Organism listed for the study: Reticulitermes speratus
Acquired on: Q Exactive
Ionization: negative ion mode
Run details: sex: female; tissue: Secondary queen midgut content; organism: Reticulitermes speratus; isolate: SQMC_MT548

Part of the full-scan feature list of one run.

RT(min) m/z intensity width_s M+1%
5.84 628.0553 1.9e4 21 -
5.84 362.8644 1.6e4 26 -
5.84 444.9103 1.5e4 26 -
5.88 289.9363 1.7e4 33 -
5.91 220.9857 2.1e4 117 -
5.91 489.8262 2.0e4 17 -
5.91 421.8406 1.8e4 9 -
5.91 402.9262 1.8e4 9 -
5.91 393.8927 1.5e4 28 -
5.91 277.1445 1.4e4 31 -
5.97 660.7091 2.0e4 9 -
6.00 354.0609 2.8e4 63 -
6.00 468.8165 1.8e4 15 -
6.00 478.8155 1.6e4 17 -
6.00 273.8813 1.5e4 30 -
6.00 231.8709 1.4e4 9 -
6.00 248.8997 1.3e4 71 -
6.03 234.9124 2.5e4 33 -
6.03 459.8364 2.2e4 24 -
6.03 384.8850 2.1e4 41 -
6.03 427.8573 2.1e4 62 -
6.03 294.9542 1.7e4 17 -
6.06 417.0961 3.2e4 9 -
6.06 396.8902 2.7e4 22 -
6.06 521.2128 2.5e4 57 -
6.06 353.8953 2.4e4 55 -
6.06 286.9825 1.7e4 15 -
6.06 260.9830 1.4e4 65 -
6.08 377.1610 3.9e4 11 -
6.08 248.9811 3.4e4 9 -
6.08 310.8570 3.1e4 11 -
6.08 452.0802 2.7e4 7 -
6.08 323.9101 2.5e4 66 -
6.08 253.9184 2.4e4 33 -
6.08 320.9519 2.4e4 25 -
6.08 416.8782 2.1e4 15 -
6.08 298.9136 2.0e4 15 -
6.08 478.8485 1.7e4 75 -
6.11 289.8853 2.6e4 24 -
6.11 249.9836 2.3e4 75 -
6.11 403.8487 2.1e4 37 -
6.11 353.8551 1.8e4 22 -
6.11 318.9064 1.8e4 22 -
6.11 550.7972 1.7e4 36 -
6.11 315.8926 1.7e4 13 -
6.11 230.9856 1.4e4 58 -
6.15 233.9302 3.6e4 31 -
6.15 306.9448 1.8e4 99 -
6.18 359.8978 1.5e4 24 -
6.18 358.8191 1.4e4 93 -
6.21 365.1398 2.3e4 14 -
6.24 346.9239 1.9e4 31 -
6.24 402.9261 1.7e4 15 -
6.27 445.8309 2.0e4 22 -
6.27 703.2615 2.0e4 11 -
6.27 268.8739 1.8e4 16 -
6.32 300.9619 1.9e4 93 -
6.32 476.8471 1.7e4 18 -
6.32 381.8588 1.5e4 16 -
6.35 462.8788 2.2e4 50 -
6.35 252.9963 1.9e4 33 -
6.35 518.8310 1.9e4 10 -
6.35 292.9581 1.6e4 28 -
6.37 375.8775 2.0e4 20 -
6.37 379.8771 1.6e4 61 -
6.37 463.8525 1.5e4 17 -
6.37 486.7867 1.4e4 13 -
6.37 418.8448 1.4e4 22 -
6.37 313.2382 1.3e4 18 -
6.39 382.8849 1.9e4 32 -
6.39 393.8305 1.7e4 18 -
6.42 332.8696 2.9e4 39 -
6.42 517.8318 2.0e4 64 -
6.45 331.8617 1.3e4 8 -
6.48 412.8519 1.8e4 31 -
6.48 336.8797 1.4e4 22 -
6.48 294.9541 1.4e4 17 -
6.51 410.8116 1.5e4 28 -
6.51 417.2850 1.4e4 32 -
6.51 379.9358 1.3e4 14 -
6.55 501.8575 2.3e4 38 -
6.55 420.8915 1.9e4 19 -
6.55 377.9080 1.5e4 19 -
6.58 469.7799 1.8e4 72 -
6.58 340.8544 1.7e4 78 -
6.61 300.0488 2.8e4 14 -
6.61 386.8416 1.4e4 10 -
6.61 327.8870 1.4e4 51 -
6.63 466.8158 1.9e4 85 -
6.63 416.8312 1.6e4 14 -
6.63 348.8694 1.6e4 54 -
6.63 444.9105 1.5e4 16 -
6.65 488.8075 2.6e4 26 -
6.65 296.9128 2.1e4 6 -
6.68 408.8599 2.8e4 39 -
6.68 406.8463 2.4e4 14 -
6.68 524.8478 2.2e4 40 -
6.68 424.8320 2.0e4 9 -
6.68 326.8522 1.9e4 10 -
6.71 430.9201 1.4e4 13 -
6.71 374.8459 1.4e4 42 -
6.74 376.8906 2.2e4 237 -
6.74 342.8244 1.7e4 44 -
6.74 703.2610 1.7e4 23 -
6.74 457.8348 1.6e4 23 -
6.74 402.9260 1.6e4 20 -
6.74 348.8908 1.4e4 66 -
6.74 416.8781 1.4e4 29 -
6.74 431.8783 1.3e4 30 -
6.77 521.8107 2.0e4 32 -
6.77 330.8854 1.5e4 25 -
6.77 338.8742 1.5e4 53 -
6.77 232.9878 1.4e4 16 -
6.77 476.8474 1.4e4 56 -
6.80 445.8311 1.7e4 44 -
6.80 273.1570 1.5e4 44 -
6.80 359.8978 1.5e4 83 -
6.84 660.7079 1.9e4 48 -
6.84 232.8970 1.6e4 50 -
6.84 379.8386 1.3e4 26 -
6.87 391.8729 1.8e4 59 -
6.87 359.9735 1.6e4 115 -
6.87 440.8406 1.4e4 23 -
6.87 273.8813 1.3e4 50 -
6.89 425.8625 2.8e4 41 -
6.89 607.0775 1.5e4 38 -
6.89 278.9871 1.4e4 40 -
6.89 308.9270 1.3e4 24 -
6.92 291.8746 1.5e4 51 -
6.92 393.8925 1.4e4 13 -
6.95 237.8972 1.7e4 70 -
6.95 491.8237 1.5e4 14 -
6.95 468.8165 1.4e4 38 -
6.95 384.8844 1.4e4 53 -
6.95 330.8749 1.3e4 8 -
6.97 294.9146 1.4e4 21 -
6.97 400.8571 1.4e4 29 -
6.97 393.8304 1.3e4 33 -
6.97 377.8672 1.3e4 14 -
7.00 230.9857 1.5e4 19 -
7.00 508.8743 1.4e4 14 -
7.00 313.2383 1.4e4 31 -
7.00 348.9838 1.4e4 25 -
7.02 521.2128 1.9e4 57 -
7.02 488.8090 1.5e4 12 -
7.02 383.8801 1.3e4 23 -
7.02 364.8868 1.3e4 29 -
7.05 346.9243 1.5e4 30 -
7.05 486.8345 1.3e4 11 -
7.08 534.8045 2.0e4 25 -
7.08 417.2851 1.5e4 26 -
7.12 236.9999 2.1e4 52 -
7.12 392.8690 2.1e4 87 -
7.12 459.8373 1.8e4 87 -
7.12 523.7733 1.8e4 55 -
7.12 296.9474 1.5e4 80 -
7.12 265.8506 1.4e4 57 -
7.12 300.9118 1.4e4 40 -
7.12 343.1239 1.3e4 53 -
7.15 379.8660 1.9e4 157 -
7.15 416.8782 1.8e4 19 -
7.15 296.9128 1.6e4 36 -
7.15 310.8795 1.5e4 26 -
7.15 295.9158 1.4e4 17 -
7.18 346.0554 4.0e4 243 -
7.18 277.1443 2.2e4 42 -
7.18 374.8459 1.9e4 64 -
7.18 459.8037 1.6e4 23 -
7.18 363.9033 1.3e4 25 -
7.18 321.9205 1.3e4 24 -
7.20 337.9162 2.2e4 36 -
7.20 348.8427 1.7e4 31 -
7.23 389.9077 1.5e4 17 -
7.23 412.8654 1.3e4 22 -
7.25 296.9973 2.1e4 70 -
7.25 453.8212 2.1e4 48 -
7.25 421.8413 1.9e4 20 -
7.25 566.7716 1.9e4 67 -
7.25 325.8328 1.6e4 12 -
7.28 478.8495 2.1e4 52 -
7.28 660.7092 1.8e4 21 -
7.28 703.2622 1.5e4 33 -
7.31 304.9386 2.0e4 8 -
7.31 521.8100 2.0e4 23 -
7.31 475.8085 1.6e4 36 -
7.31 434.1639 1.5e4 24 -
7.31 408.8938 1.5e4 27 -
7.31 232.9440 1.3e4 107 -
7.31 341.8165 1.3e4 18 -
7.37 550.7975 2.3e4 88 -
7.37 358.8192 1.4e4 37 -
7.40 323.9098 1.9e4 33 -
7.40 333.8947 1.9e4 103 -
7.40 317.9651 1.6e4 98 -
7.40 468.8165 1.6e4 17 -
7.44 250.9075 1.8e4 33 -
7.44 402.9384 1.6e4 24 -
7.44 368.8992 1.4e4 14 -
7.44 389.8921 1.3e4 14 -
7.44 426.9076 1.3e4 27 -
